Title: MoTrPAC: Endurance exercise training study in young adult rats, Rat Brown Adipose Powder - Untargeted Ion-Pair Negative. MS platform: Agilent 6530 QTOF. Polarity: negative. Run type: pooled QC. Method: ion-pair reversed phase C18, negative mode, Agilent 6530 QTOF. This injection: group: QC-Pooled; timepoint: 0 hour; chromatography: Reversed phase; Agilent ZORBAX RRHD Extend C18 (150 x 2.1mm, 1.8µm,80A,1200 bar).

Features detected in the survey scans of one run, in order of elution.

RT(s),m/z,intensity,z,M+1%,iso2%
814,853.058,2.7e3,-,-,-
814,718.046,2.6e3,-,-,-
814,600.028,2.5e3,-,-,-
814,796.047,2.3e3,-,-,-
814,636.039,2.3e3,-,-,-
814,838.065,2.2e3,-,-,-
814,810.059,2.1e3,-,-,-
815,693.032,5.4e3,1,62,102
815,683.034,5.4e3,-,-,-
815,637.023,5.4e3,1,50,-
815,761.045,4.8e3,-,-,-
815,779.047,4.5e3,1,55,83
815,775.047,4.0e3,1,65,-
815,805.052,3.9e3,-,-,-
815,754.053,3.4e3,-,-,-
815,728.041,3.1e3,-,-,-
815,730.044,3.0e3,-,-,-
815,712.040,3.0e3,-,-,-
815,646.032,2.9e3,-,-,-
815,756.050,2.9e3,-,-,-
815,628.036,2.8e3,-,-,-
815,833.055,2.8e3,-,-,-
815,658.041,2.8e3,-,-,-
815,644.042,2.7e3,-,-,-
815,847.064,2.6e3,-,-,-
815,798.054,2.6e3,-,-,-
815,598.031,2.5e3,-,-,-
815,792.053,2.5e3,-,-,-
815,416.277,2.1e3,-,-,-
816,787.048,1.0e4,1,41,47
816,872.027,6.7e3,-,-,-
816,957.003,5.9e3,-,-,-
816,747.041,5.4e3,-,-,-
816,707.036,5.3e3,-,-,-
816,719.039,5.1e3,1,57,-
816,721.046,4.8e3,-,-,-
816,751.041,4.7e3,-,-,-
816,757.042,4.6e3,-,-,-
816,1041.977,4.3e3,-,-,-
816,1126.954,4.0e3,-,-,-
816,585.015,4.0e3,-,-,-
816,724.047,3.2e3,-,-,-
816,744.047,3.0e3,-,-,-
816,616.037,2.9e3,-,-,-
816,513.008,2.7e3,-,-,-
816,786.055,2.7e3,-,-,-
816,766.059,2.5e3,-,-,-
816,654.042,2.3e3,-,-,-
816,873.055,2.1e3,1,80,-
817,731.036,4.9e3,1,58,-
817,773.044,4.8e3,-,-,-
817,611.031,4.4e3,-,-,-
817,543.014,3.1e3,-,-,-
817,760.043,3.0e3,-,-,-
817,688.040,2.9e3,-,-,-
817,676.040,2.9e3,-,-,-
817,660.039,2.8e3,-,-,-
817,770.051,2.8e3,-,-,-
817,491.002,2.6e3,-,-,-
817,790.058,2.6e3,-,-,-
817,820.058,2.4e3,-,-,-
817,640.032,2.1e3,-,-,-
817,859.070,2.1e3,-,-,-
818,603.018,4.4e3,1,36,-
818,771.054,4.2e3,1,63,-
818,667.022,4.0e3,-,-,-
818,621.019,3.9e3,-,-,-
818,678.039,3.3e3,-,-,-
818,684.036,3.3e3,-,-,-
818,764.048,3.0e3,-,-,-
818,682.035,3.0e3,-,-,-
818,834.057,2.7e3,-,-,-
818,618.029,2.5e3,-,-,-
818,841.062,2.5e3,-,-,-
818,346.169,2.4e3,-,-,-
818,624.031,2.3e3,-,-,-
819,745.035,5.0e3,-,-,-
819,473.266,4.1e3,-,-,-
819,571.021,3.3e3,-,-,-
819,445.199,3.3e3,-,-,-
819,827.058,2.8e3,-,-,-
819,600.015,2.7e3,-,-,-
819,829.062,2.7e3,-,-,-
819,790.049,2.5e3,-,-,-
819,782.053,2.4e3,-,-,-
820,430.292,3.3e3,-,-,-
820,774.049,2.9e3,-,-,-
820,716.042,2.9e3,-,-,-
820,736.054,2.8e3,-,-,-
820,758.050,2.8e3,-,-,-
820,511.006,2.7e3,-,-,-
820,816.054,2.6e3,-,-,-
820,584.025,2.3e3,-,-,-
820,822.057,2.3e3,-,-,-
820,808.058,2.1e3,-,-,-
820,824.052,2.1e3,-,-,-
820,143.992,2.1e3,-,-,-
821,911.763,1.0e4,-,-,-
821,1081.718,8.3e3,-,-,-
821,713.033,5.1e3,-,-,-
821,280.159,4.6e3,-,-,-
821,722.044,3.5e3,-,-,-
821,642.028,3.4e3,-,-,-
821,671.024,3.3e3,-,-,-
821,591.015,3.1e3,-,-,-
821,766.050,3.1e3,-,-,-
821,812.047,2.5e3,-,-,-
821,826.049,2.4e3,-,-,-
821,628.029,2.3e3,-,-,-
821,529.009,2.3e3,-,-,-
821,814.057,2.3e3,-,-,-
822,362.158,7.7e3,-,-,-
822,1166.695,6.6e3,-,-,-
822,359.184,4.6e3,-,-,-
822,609.016,3.6e3,-,-,-
822,1122.998,3.4e3,-,-,-
822,752.048,3.0e3,-,-,-
822,706.046,2.9e3,-,-,-
822,802.052,2.7e3,-,-,-
822,808.054,2.2e3,-,-,-
822,489.002,2.1e3,-,-,-
822,830.062,2.1e3,-,-,-
823,996.741,9.4e3,-,-,-
823,607.021,3.4e3,-,-,-
823,746.049,2.9e3,-,-,-
823,686.043,2.7e3,-,-,-
823,391.289,2.2e3,-,-,-
824,708.042,3.4e3,-,-,-
824,734.049,3.0e3,-,-,-
824,740.044,2.9e3,-,-,-
824,818.056,2.7e3,-,-,-
824,804.050,2.6e3,-,-,-
824,672.037,2.5e3,-,-,-
825,537.343,9.0e3,1,33,-
825,559.009,2.3e3,-,-,-
825,588.019,2.2e3,-,-,-
825,829.050,2.2e3,-,-,-
825,918.226,2.2e3,-,-,-
825,852.061,2.1e3,-,-,-
826,473.220,5.3e3,-,-,-
826,666.024,2.6e3,-,-,-
826,684.026,2.3e3,-,-,-
827,1019.703,1.0e4,1,62,-
827,838.542,7.3e3,1,69,-
827,231.944,5.8e3,-,-,-
827,525.343,5.7e3,-,-,-
827,141.017,4.9e3,-,-,-
827,515.314,4.8e3,-,-,-
827,621.362,4.2e3,-,-,-
827,868.065,4.1e3,-,-,-
827,796.495,4.1e3,1,54,-
827,445.302,3.0e3,-,-,-
827,702.036,2.4e3,-,-,-
827,549.007,2.2e3,-,-,-
827,547.008,2.1e3,-,-,-
827,517.311,2.1e3,-,-,-
828,782.479,4.2e3,1,49,-
828,712.411,2.8e3,-,-,-
828,840.061,2.1e3,-,-,-
828,700.039,2.1e3,-,-,-
828,519.000,2.1e3,-,-,-
829,323.186,3.4e3,-,-,-
829,647.015,3.1e3,-,-,-
829,510.268,2.7e3,-,-,-
829,750.054,2.5e3,-,-,-
831,964.268,3.0e3,-,-,-
831,792.046,2.4e3,-,-,-
831,686.031,2.2e3,-,-,-
832,498.290,7.2e3,-,-,-
832,496.304,5.4e3,1,49,-
832,988.267,3.3e3,-,-,-
832,635.012,2.9e3,-,-,-
832,661.022,2.4e3,-,-,-
833,287.121,1.1e4,-,-,-
833,711.028,2.5e3,-,-,-
833,647.027,2.4e3,-,-,-
833,788.047,2.2e3,-,-,-
834,619.014,2.8e3,-,-,-
834,407.278,2.8e3,-,-,-
834,698.031,2.2e3,-,-,-
834,854.060,2.2e3,-,-,-
834,676.031,2.1e3,-,-,-
834,664.025,2.1e3,-,-,-
835,475.285,5.0e3,-,-,-
836,426.260,3.5e3,-,-,-
837,499.286,8.4e3,1,31,-
838,468.258,5.8e3,-,-,-
838,1170.058,2.8e3,-,-,-
839,411.249,1.0e4,-,-,-
839,498.290,7.0e3,-,-,-
839,467.286,2.7e3,-,-,-
839,544.279,2.7e3,-,-,-
839,1151.057,2.2e3,-,-,-
839,1197.062,2.2e3,-,-,-
839,1065.040,2.1e3,-,-,-
840,1117.046,3.1e3,-,-,-
840,1055.045,2.6e3,-,-,-
840,1145.057,2.6e3,-,-,-
840,1039.036,2.5e3,-,-,-
840,1159.056,2.3e3,-,-,-
840,1141.053,2.3e3,-,-,-
841,996.739,9.0e3,-,-,-
841,1081.717,8.2e3,-,-,-
841,484.276,2.9e3,-,-,-
841,1181.057,2.4e3,-,-,-
841,1189.061,2.3e3,-,-,-
841,1085.053,2.3e3,1,76,-
841,1135.049,2.2e3,-,-,-
841,1147.054,2.2e3,1,60,-
841,1013.040,2.2e3,-,-,-
841,1079.050,2.2e3,-,-,-
841,1051.045,2.1e3,-,-,-
843,1163.057,2.2e3,-,-,-
843,1031.049,2.2e3,-,-,-
844,1122.966,4.4e3,-,-,-
844,910.978,2.6e3,-,-,-
845,467.271,3.0e3,-,-,-
845,143.986,3.0e3,-,-,-
845,1111.002,2.9e3,-,-,-
845,1044.994,2.8e3,-,-,-
845,1130.030,2.1e3,-,-,-
846,231.934,5.5e3,-,-,-
846,280.149,4.0e3,-,-,-
847,130.939,1.1e4,-,-,-
847,1097.002,3.4e3,-,-,-
847,1109.004,3.2e3,-,-,-
847,1058.997,2.6e3,-,-,-
848,316.908,6.6e3,-,-,-
848,484.260,3.6e3,-,-,-
848,1153.001,3.4e3,-,-,-
848,1086.998,3.4e3,-,-,-
848,1106.996,3.3e3,-,-,-
848,1169.012,3.1e3,-,-,-
848,1115.004,3.1e3,-,-,-
848,1103.009,3.1e3,-,-,-
848,1173.016,3.0e3,-,-,-
848,1125.009,3.0e3,-,-,-
848,1069.008,2.7e3,-,-,-
848,472.245,2.7e3,-,-,-
848,446.290,2.5e3,-,-,-
848,1025.005,2.5e3,-,-,-
848,1006.990,2.5e3,-,-,-
848,1004.012,2.4e3,-,-,-
848,391.276,2.1e3,-,-,-
849,534.239,3.8e3,-,-,-
849,1179.002,3.6e3,-,-,-
849,1132.998,3.4e3,-,-,-
849,1054.997,3.2e3,-,-,-
849,1072.995,3.2e3,-,-,-
849,1028.998,2.9e3,-,-,-
849,1067.002,2.8e3,-,-,-
849,472.239,2.7e3,-,-,-
849,1043.002,2.7e3,-,-,-
849,1000.985,2.6e3,-,-,-
849,1018.992,2.5e3,-,-,-
849,981.997,2.2e3,-,-,-
849,988.013,2.1e3,-,-,-
850,401.884,1.1e4,-,-,-
850,1038.992,3.5e3,-,-,-
850,1170.999,3.3e3,-,-,-
850,1047.000,3.3e3,-,-,-
850,1193.012,3.2e3,-,-,-
850,1141.013,3.0e3,-,-,-
850,1127.012,2.9e3,-,-,-
850,1189.018,2.7e3,-,-,-
850,1148.024,2.6e3,-,-,-
850,1018.024,2.5e3,-,-,-
850,415.338,2.4e3,-,-,-
850,573.294,2.3e3,-,-,-
850,1000.999,2.2e3,-,-,-
850,1024.007,2.1e3,-,-,-
851,1185.014,3.6e3,-,-,-
851,1137.008,3.5e3,-,-,-
851,1117.007,3.3e3,-,-,-
851,1093.012,3.2e3,1,72,101
851,1165.017,3.1e3,-,-,-
851,1113.016,3.1e3,-,-,-
851,1079.013,3.0e3,-,-,-
851,1016.997,2.8e3,-,-,-
851,1158.026,2.6e3,-,-,-
851,1180.023,2.6e3,-,-,-
851,1088.024,2.5e3,-,-,-
851,1116.024,2.5e3,-,-,-
851,938.989,2.3e3,-,-,-
852,1166.644,7.9e3,-,-,-
852,1159.001,3.5e3,-,-,-
852,1084.995,3.4e3,-,-,-
852,1164.999,3.4e3,-,-,-
852,1124.996,3.1e3,-,-,-
852,1144.999,3.1e3,-,-,-
852,1034.991,3.1e3,-,-,-
852,1008.994,3.0e3,-,-,-
852,1030.991,2.9e3,-,-,-
852,1014.993,2.8e3,-,-,-
852,467.264,2.7e3,-,-,-
852,1036.995,2.7e3,-,-,-
852,1002.993,2.6e3,-,-,-
852,998.989,2.4e3,-,-,-
852,944.993,2.2e3,-,-,-
853,1120.996,3.7e3,-,-,-
853,1161.009,3.3e3,-,-,-
853,1151.010,3.3e3,-,-,-
853,1011.008,2.9e3,-,-,-
853,1077.010,2.9e3,-,-,-
853,1032.997,2.9e3,-,-,-
853,1035.003,2.7e3,-,-,-
853,1076.018,2.6e3,-,-,-
854,564.269,8.4e3,-,-,-
854,1037.988,5.7e3,-,-,-
854,1182.998,3.9e3,-,-,-
854,283.124,3.9e3,-,-,-
854,1131.000,3.6e3,-,-,-
854,1110.998,3.4e3,-,-,-
854,1096.987,3.3e3,-,-,-
854,1100.996,3.2e3,-,-,-
854,1160.996,3.2e3,-,-,-
854,1070.994,3.1e3,-,-,-
854,694.930,2.7e3,-,-,-
854,494.304,2.7e3,-,-,-
854,988.990,2.7e3,-,-,-
854,1022.992,2.6e3,-,-,-
854,962.993,2.5e3,-,-,-
854,970.005,2.3e3,-,-,-
854,554.276,2.2e3,-,-,-
854,987.000,2.2e3,-,-,-
854,974.980,2.2e3,-,-,-
855,911.723,1.1e4,-,-,-
855,996.701,1.1e4,-,-,-
855,1197.005,3.8e3,-,-,-
855,1186.999,3.7e3,-,-,-
855,1177.006,3.3e3,-,-,-
855,1146.997,3.3e3,1,98,-
855,1162.999,3.2e3,-,-,-
855,1062.993,3.2e3,-,-,-
855,1068.996,3.2e3,-,-,-
855,910.968,2.7e3,-,-,-
855,994.984,2.7e3,-,-,-
855,1064.018,2.4e3,-,-,-
855,954.991,2.3e3,-,-,-
856,996.692,1.0e4,1,12,-
856,132.919,4.5e3,-,-,-
856,868.025,4.4e3,-,-,-
856,1154.999,3.9e3,1,78,-
856,1142.999,3.4e3,-,-,-
856,1092.995,3.3e3,1,98,-
856,1108.010,3.2e3,-,-,-
856,1064.996,2.9e3,-,-,-
856,1060.991,2.8e3,-,-,-
856,981.990,2.8e3,-,-,-
856,1012.991,2.6e3,-,-,-
856,1040.991,2.6e3,-,-,-
856,1114.026,2.6e3,-,-,-
856,994.996,2.3e3,-,-,-
856,968.991,2.1e3,-,-,-
857,231.934,5.7e3,-,-,-
857,295.214,5.2e3,1,21,-
857,1134.995,3.6e3,-,-,-
857,1044.003,3.5e3,-,-,-
857,1191.000,3.4e3,1,92,-
857,1126.999,3.3e3,-,-,-
857,1189.003,3.3e3,-,-,-
857,1104.996,3.3e3,-,-,-
857,1139.000,3.2e3,-,-,-
857,1150.010,3.2e3,-,-,-
857,1007.998,3.1e3,-,-,-
857,1116.996,3.1e3,1,109,-
857,1194.013,3.1e3,1,106,-
857,1099.005,3.0e3,-,-,-
857,1172.014,2.9e3,-,-,-
857,1050.003,2.9e3,1,99,-
857,1020.993,2.8e3,-,-,-
857,1082.007,2.8e3,-,-,-
857,1003.999,2.7e3,-,-,-
857,1058.017,2.7e3,-,-,-
857,771.152,2.3e3,-,-,-
857,686.178,2.2e3,-,-,-
857,415.334,2.2e3,-,-,-
857,966.995,2.1e3,-,-,-
858,434.268,7.3e3,-,-,-
858,332.175,4.9e3,-,-,-
858,992.256,4.6e3,1,49,-
858,1088.987,3.7e3,1,82,-
858,1138.012,3.6e3,-,-,-
858,1052.001,3.4e3,1,87,82
858,1128.998,3.4e3,-,-,-
858,1111.005,3.4e3,-,-,-
858,1112.999,3.2e3,-,-,-
858,1116.006,3.2e3,-,-,-
858,1078.996,3.0e3,-,-,-
858,1018.003,3.0e3,-,-,-
858,1076.996,3.0e3,-,-,-
858,1058.994,2.9e3,-,-,-
858,1198.011,2.9e3,-,-,-
858,1024.990,2.8e3,-,-,-
858,977.999,2.8e3,-,-,-
858,957.998,2.7e3,-,-,-
858,1048.996,2.7e3,-,-,-
858,516.232,2.6e3,-,-,-
858,468.264,2.6e3,-,-,-
858,987.999,2.5e3,-,-,-
